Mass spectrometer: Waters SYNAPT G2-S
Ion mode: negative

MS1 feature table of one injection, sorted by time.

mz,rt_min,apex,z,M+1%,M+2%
443.215,4.02,1.0e3,-,-,-
618.309,4.02,1.0e3,-,-,-
272.014,4.02,8.9e2,-,-,-
435.234,4.03,1.6e3,-,-,-
266.994,4.03,1.4e3,-,-,-
885.439,4.03,1.4e3,-,-,-
558.289,4.03,1.0e3,-,-,-
341.183,4.06,1.3e3,-,-,-
610.247,4.06,9.6e2,-,-,-
162.056,4.08,4.9e3,-,-,-
227.140,4.08,3.8e3,1,14,-
573.263,4.08,2.4e3,1,31,-
295.127,4.08,1.5e3,-,-,-
371.266,4.08,1.5e3,-,-,-
332.125,4.08,1.4e3,-,-,-
221.093,4.08,1.3e3,-,-,-
470.224,4.08,1.3e3,-,-,-
526.261,4.08,1.3e3,-,-,-
244.130,4.08,9.9e2,-,-,-
572.338,4.08,8.5e2,-,-,-
336.072,4.10,6.1e3,-,-,-
308.098,4.10,1.8e3,-,-,-
513.302,4.10,1.5e3,1,40,-
393.179,4.10,1.2e3,-,-,-
296.015,4.10,1.1e3,-,-,-
175.025,4.10,1.1e3,-,-,-
228.028,4.10,9.7e2,-,-,-
315.096,4.11,7.2e3,1,19,-
293.114,4.11,6.5e3,1,14,-
275.103,4.11,2.3e3,-,-,-
383.083,4.11,2.0e3,-,-,-
472.276,4.11,1.3e3,-,-,-
624.271,4.13,1.8e3,-,-,-
387.189,4.13,1.2e3,-,-,-
511.286,4.13,1.0e3,-,-,-
666.302,4.13,9.1e2,-,-,-
222.080,4.13,8.7e2,-,-,-
274.140,4.13,8.5e2,-,-,-
674.309,4.15,2.2e3,1,39,-
343.198,4.15,1.0e3,-,-,-
579.312,4.15,8.5e2,-,-,-
519.242,4.15,8.5e2,1,48,-
458.297,4.16,1.3e3,-,-,-
327.052,4.18,6.7e3,1,13,-
433.113,4.18,4.3e3,1,29,-
518.245,4.18,4.2e3,1,39,10
854.386,4.18,4.1e3,1,48,-
876.367,4.18,2.6e3,1,51,-
540.228,4.18,1.7e3,-,-,-
591.298,4.18,1.6e3,1,25,-
134.061,4.20,7.0e3,-,-,-
824.376,4.20,6.3e3,1,42,-
246.038,4.20,5.9e3,1,14,-
389.133,4.20,5.5e3,1,22,-
602.350,4.20,4.5e3,1,35,-
846.359,4.20,3.0e3,-,-,-
256.080,4.20,2.3e3,-,-,-
399.175,4.20,1.5e3,-,-,-
308.009,4.20,1.3e3,-,-,-
300.192,4.20,1.2e3,-,-,-
541.296,4.20,8.5e2,-,-,-
262.003,4.20,8.4e2,-,-,-
206.046,4.22,4.9e3,-,-,-
516.231,4.22,2.7e3,-,-,-
656.371,4.22,2.1e3,1,47,-
428.180,4.22,1.5e3,-,-,-
293.077,4.22,1.2e3,-,-,-
672.331,4.22,1.1e3,-,-,-
803.323,4.24,2.3e3,-,-,-
242.013,4.24,1.9e3,-,-,-
342.087,4.24,1.5e3,1,27,-
825.303,4.24,1.1e3,-,-,-
349.151,4.24,1.0e3,-,-,-
433.174,4.24,9.3e2,-,-,-
134.048,4.26,4.2e3,-,-,-
296.082,4.26,2.5e3,-,-,-
272.161,4.26,2.1e3,-,-,-
302.172,4.26,1.9e3,-,-,-
517.262,4.26,1.3e3,-,-,-
288.157,4.26,1.1e3,-,-,-
575.269,4.26,9.4e2,-,-,-
412.220,4.28,4.4e3,1,22,-
531.276,4.28,1.7e3,1,35,-
235.109,4.28,1.2e3,-,-,-
370.161,4.28,9.6e2,-,-,-
471.293,4.28,9.5e2,1,45,-
381.214,4.28,9.2e2,-,-,-
346.161,4.28,8.5e2,-,-,-
501.267,4.30,2.8e3,-,-,-
704.307,4.30,1.9e3,1,48,-
447.224,4.30,1.7e3,-,-,-
442.230,4.30,1.5e3,-,-,-
203.002,4.30,1.3e3,-,-,-
530.248,4.30,8.5e2,-,-,-
414.271,4.31,4.4e3,1,26,-
371.193,4.31,3.0e3,-,-,-
503.178,4.31,1.5e3,-,-,-
457.240,4.31,1.4e3,-,-,-
403.183,4.31,1.4e3,-,-,-
359.193,4.31,1.4e3,-,-,-
436.253,4.31,1.3e3,-,-,-
329.183,4.31,1.3e3,-,-,-
428.287,4.31,1.1e3,-,-,-
482.259,4.31,1.0e3,-,-,-
546.253,4.31,8.9e2,-,-,-
727.408,4.33,7.2e3,1,40,9
229.156,4.33,2.0e3,-,-,-
504.243,4.33,1.2e3,-,-,-
211.018,4.35,4.0e3,-,-,-
469.240,4.35,2.7e3,-,-,-
783.350,4.35,2.1e3,-,-,-
278.114,4.35,1.1e3,-,-,-
543.312,4.35,9.3e2,-,-,-
559.279,4.35,8.5e2,-,-,-
487.251,4.36,7.2e3,1,30,-
500.244,4.36,3.2e3,-,-,-
753.340,4.36,2.4e3,-,-,-
423.234,4.36,1.7e3,-,-,-
458.225,4.36,1.7e3,-,-,-
352.149,4.36,1.2e3,-,-,-
683.333,4.36,1.1e3,-,-,-
605.303,4.36,1.0e3,-,-,-
600.330,4.36,8.9e2,-,-,-
259.130,4.38,5.1e3,1,11,-
428.124,4.38,4.6e3,1,23,-
541.298,4.38,3.5e3,1,39,-
606.255,4.38,1.3e3,-,-,-
616.328,4.38,1.2e3,-,-,-
428.215,4.38,1.1e3,-,-,-
341.179,4.38,1.0e3,-,-,-
327.117,4.38,1.0e3,-,-,-
213.964,4.38,9.8e2,-,-,-
330.166,4.38,9.6e2,-,-,-
531.313,4.40,4.7e3,1,25,-
229.119,4.40,4.1e3,-,-,-
503.246,4.40,2.6e3,-,-,-
307.085,4.40,2.3e3,-,-,-
663.275,4.40,1.8e3,-,-,-
409.171,4.40,9.4e2,-,-,-
604.274,4.40,9.1e2,-,-,-
513.340,4.43,3.2e3,1,32,-
181.048,4.43,1.8e3,-,-,-
286.177,4.43,1.8e3,-,-,-
728.426,4.43,1.1e3,1,34,-
159.067,4.43,1.1e3,-,-,-
534.227,4.43,1.0e3,-,-,-
520.213,4.43,9.8e2,-,-,-
560.267,4.44,3.4e3,1,34,-
523.214,4.44,2.5e3,1,36,-
531.222,4.44,1.8e3,-,-,-
614.348,4.44,1.6e3,1,31,-
492.212,4.44,1.3e3,-,-,-
130.966,4.44,1.1e3,-,-,-
476.254,4.44,9.6e2,-,-,-
389.203,4.46,3.3e3,1,21,-
578.293,4.46,2.0e3,-,-,-
600.334,4.46,2.0e3,-,-,-
516.241,4.46,1.7e3,1,33,-
474.256,4.46,1.6e3,-,-,-
539.329,4.46,1.3e3,-,-,-
793.415,4.46,1.0e3,-,-,-
323.134,4.46,9.7e2,-,-,-
353.032,4.48,2.7e3,1,16,-
386.204,4.48,2.3e3,-,-,-
312.156,4.48,1.3e3,-,-,-
417.199,4.48,1.3e3,1,40,-
576.234,4.48,1.1e3,-,-,-
334.138,4.48,9.0e2,-,-,-
554.248,4.48,8.7e2,-,-,-
643.293,4.50,7.0e3,1,33,-
665.275,4.50,2.7e3,-,-,-
514.260,4.50,1.6e3,-,-,-
573.230,4.50,1.0e3,-,-,-
586.283,4.51,4.4e3,1,26,-
341.172,4.51,2.7e3,-,-,-
662.288,4.51,2.1e3,1,39,-
528.276,4.51,2.1e3,-,-,-
416.214,4.51,1.8e3,-,-,-
248.960,4.51,1.7e3,-,-,-
568.308,4.51,1.5e3,-,-,-
442.231,4.51,1.5e3,-,-,-
556.273,4.51,1.5e3,-,-,-
417.233,4.51,1.2e3,-,-,-
712.397,4.51,1.0e3,-,-,-
349.150,4.51,1.0e3,-,-,-
444.245,4.53,5.0e3,1,18,-
413.203,4.53,3.4e3,1,25,-
615.309,4.53,1.8e3,1,34,-
338.087,4.53,1.5e3,-,-,-
360.069,4.53,1.2e3,-,-,-
637.255,4.53,1.2e3,-,-,-
460.240,4.53,1.0e3,-,-,-
568.274,4.53,9.8e2,-,-,-
435.185,4.53,9.7e2,-,-,-
401.204,4.55,2.5e3,-,-,-
617.288,4.55,2.3e3,1,33,-
458.261,4.55,1.4e3,-,-,-
423.186,4.55,1.3e3,-,-,-
597.334,4.55,1.1e3,-,-,-
621.212,4.55,1.0e3,-,-,-
